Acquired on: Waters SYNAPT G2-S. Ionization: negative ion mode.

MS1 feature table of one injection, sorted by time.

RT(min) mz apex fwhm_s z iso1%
4.53 417.124 3.1e2 8 - -
4.53 107.049 3.0e2 26 - -
4.53 357.119 2.9e2 9 - -
4.55 551.270 2.1e3 4 1 23
4.55 403.161 1.6e3 5 - -
4.55 433.113 1.3e3 7 - -
4.55 621.271 9.8e2 4 - -
4.55 373.186 8.6e2 8 - -
4.55 349.186 5.6e2 4 - -
4.55 764.219 4.3e2 5 - -
4.55 212.092 4.0e2 4 - -
4.55 327.138 3.9e2 4 - -
4.55 317.197 2.7e2 17 - -
4.56 383.170 4.4e3 5 1 20
4.56 171.102 1.8e3 7 - -
4.56 455.275 1.8e3 5 - -
4.56 297.039 1.6e3 7 1 18
4.56 267.124 1.3e3 5 - -
4.56 431.191 1.3e3 6 - -
4.56 319.139 1.2e3 5 - -
4.56 522.201 9.7e2 10 1 26
4.56 345.155 8.9e2 7 - -
4.56 253.018 4.5e2 21 - -
4.58 473.072 4.2e3 7 1 21
4.58 142.123 3.6e3 5 - -
4.58 505.098 2.5e3 6 1 35
4.58 329.066 2.3e3 6 - -
4.58 411.191 1.8e3 5 - -
4.58 286.038 1.2e3 5 - -
4.58 457.185 9.9e2 4 - -
4.58 426.147 4.4e2 5 - -
4.58 427.154 3.8e2 10 - -
4.58 526.045 3.5e2 11 - -
4.58 313.162 3.3e2 14 - -
4.58 270.073 2.8e2 9 - -
4.58 418.122 2.8e2 18 - -
4.58 313.092 2.6e2 5 - -
4.61 254.101 2.6e3 6 - -
4.61 316.071 1.9e3 6 - -
4.61 295.129 1.0e3 7 - -
4.61 393.157 5.6e2 8 - -
4.61 463.243 4.6e2 5 - -
4.61 155.109 3.5e2 6 - -
4.61 242.139 3.3e2 5 - -
4.61 411.203 3.1e2 9 - -
4.61 463.201 2.8e2 7 - -
4.63 254.139 4.8e3 6 1 14
4.63 395.164 4.5e3 6 1 23
4.63 465.197 1.0e3 5 - -
4.63 387.001 4.6e2 4 - -
4.63 277.109 3.5e2 4 - -
4.63 223.098 3.1e2 4 - -
4.63 445.209 2.8e2 14 - -
4.64 285.170 1.7e3 4 - -
4.64 461.204 8.2e2 6 - -
4.64 157.123 6.7e2 4 - -
4.64 286.170 5.5e2 6 - -
4.64 179.071 5.3e2 5 - -
4.64 337.039 4.6e2 26 - -
4.64 322.128 4.4e2 4 - -
4.64 335.148 4.0e2 5 - -
4.64 359.169 3.9e2 6 - -
4.64 223.062 3.6e2 4 - -
4.66 419.098 2.4e3 6 1 23
4.66 219.138 2.0e3 5 - -
4.66 185.118 1.5e3 5 - -
4.66 331.116 1.3e3 4 1 26
4.66 433.207 1.3e3 6 - -
4.66 165.092 5.9e2 5 - -
4.66 419.134 4.2e2 3 - -
4.66 253.105 3.4e2 8 - -
4.68 563.177 2.9e3 5 1 34
4.68 247.058 2.1e3 5 1 11
4.68 181.086 6.0e2 5 - -
4.68 309.029 4.2e2 4 - -
4.68 508.220 3.5e2 11 - -
4.68 463.183 3.4e2 12 - -
4.68 295.152 2.6e2 10 - -
4.70 514.234 2.7e3 7 1 33
4.70 243.102 2.4e3 4 - -
4.70 282.134 1.8e3 6 1 24
4.70 329.100 1.8e3 4 1 8
4.70 199.097 1.4e3 7 1 22
4.70 137.097 8.5e2 5 - -
4.70 217.123 8.4e2 4 1 18
4.70 201.113 7.9e2 9 - -
4.70 391.071 5.7e2 6 1 39
4.70 263.032 5.4e2 3 - -
4.70 228.079 4.6e2 5 - -
4.70 379.144 4.1e2 10 - -
4.70 525.272 4.0e2 11 - -
4.70 349.186 3.5e2 4 - -
4.71 389.145 1.3e3 10 - -
4.71 184.097 1.2e3 5 - -
4.71 135.044 2.9e2 6 - -
4.71 385.114 2.7e2 6 - -
4.73 383.170 1.5e3 5 - -
4.73 238.108 6.8e2 7 - -
4.73 245.139 4.7e2 9 - -
4.73 265.118 3.4e2 3 - -
4.73 251.094 2.6e2 4 - -
4.75 198.113 2.4e3 6 - -
4.75 363.165 2.0e3 6 - -
4.75 405.177 9.8e2 6 - -
4.75 375.166 4.7e2 9 - -
4.75 213.113 4.5e2 10 - -
4.75 353.033 4.2e2 25 - -
4.75 431.227 3.3e2 9 1 42
4.75 169.123 3.3e2 7 - -
4.75 289.165 3.2e2 13 - -
4.75 373.146 2.9e2 16 - -
4.76 361.187 1.5e3 8 1 17
4.76 447.129 1.3e3 6 1 25
4.76 265.144 1.1e3 7 - -
4.76 253.144 6.5e2 6 - -
4.76 258.170 3.7e2 5 - -
4.76 366.021 2.8e2 15 - -
4.79 347.171 4.1e3 6 1 17
4.79 385.187 2.5e3 9 - -
4.79 377.198 1.9e3 5 - -
4.79 343.085 9.3e2 6 - -
4.79 329.027 6.9e2 10 1 30
4.79 271.062 5.8e2 14 - -
4.79 337.123 5.8e2 5 - -
4.79 193.035 5.3e2 11 - -
4.79 254.145 4.6e2 9 - -
4.79 426.166 3.9e2 8 - -
4.79 415.159 3.0e2 5 - -
4.79 110.032 2.5e2 29 - -
4.81 488.160 4.5e3 6 1 24
4.81 351.017 1.4e3 24 - -
4.81 475.087 6.5e2 14 - -
4.81 271.154 6.0e2 17 - -
4.81 316.122 4.8e2 6 - -
4.81 254.100 4.0e2 7 - -
4.81 200.129 3.8e2 5 - -
4.81 558.137 3.6e2 6 - -
4.83 186.113 4.9e3 5 1 9
4.83 359.117 1.6e3 6 - -
4.83 321.155 1.5e3 9 1 18
4.83 284.150 1.0e3 5 - -
4.83 347.207 7.7e2 5 - -
4.83 473.146 7.3e2 4 - -
4.83 360.120 6.7e2 4 - -
4.83 267.160 5.6e2 4 - -
4.83 421.114 4.1e2 6 - -
4.83 508.224 3.9e2 12 - -
4.83 401.179 3.8e2 14 - -
4.83 301.147 3.4e2 10 - -
4.83 315.181 3.1e2 9 - -
4.83 318.137 2.9e2 9 - -
4.83 497.069 2.6e2 8 - -
4.84 271.060 6.0e2 12 - -
4.84 332.061 5.0e2 6 - -
4.84 582.289 4.0e2 4 - -
4.84 461.108 3.4e2 8 - -
4.84 248.989 3.2e2 19 - -
4.86 433.208 4.0e3 5 1 24
4.86 457.141 2.5e3 5 - -
4.86 638.266 1.5e3 4 - -
4.86 439.160 1.4e3 6 - -
4.86 785.335 1.4e3 5 1 41
4.86 242.139 1.2e3 5 - -
4.86 210.076 1.1e3 5 - -
4.86 395.169 1.1e3 6 1 15
4.86 409.163 1.0e3 4 - -
4.86 411.166 9.0e2 5 - -
4.86 179.055 9.0e2 5 - -
4.86 473.110 7.7e2 5 - -
4.86 285.170 7.1e2 4 - -
4.86 393.158 6.1e2 5 - -
4.86 509.160 5.5e2 5 - -
4.86 101.024 5.0e2 5 - -
4.86 161.045 4.2e2 6 - -
4.86 257.175 3.7e2 6 - -
4.86 155.024 2.6e2 5 - -
4.88 425.181 4.1e3 5 1 18
4.88 323.161 2.4e3 4 1 19
4.88 119.034 8.8e2 5 - -
4.88 113.024 8.1e2 10 - -
4.88 391.197 5.8e2 11 - -
4.88 503.146 5.6e2 5 - -
4.88 196.098 3.5e2 6 - -
4.88 431.144 3.4e2 5 - -
4.88 419.190 3.2e2 4 - -
4.88 493.146 3.0e2 4 - -
4.88 187.098 3.0e2 17 - -
4.88 299.149 2.8e2 14 - -
4.90 365.018 1.2e3 40 - -
4.90 236.092 6.1e2 44 - -
4.90 472.167 4.9e2 9 - -
4.90 169.087 3.9e2 4 - -
4.90 266.138 2.9e2 9 - -
4.91 429.214 1.0e3 13 1 39
4.91 219.139 9.7e2 5 - -
4.91 331.116 7.6e2 4 - -
4.91 355.140 5.5e2 4 - -
4.91 405.212 4.4e2 8 - -
4.91 403.162 4.3e2 7 - -
4.91 247.061 3.5e2 5 - -
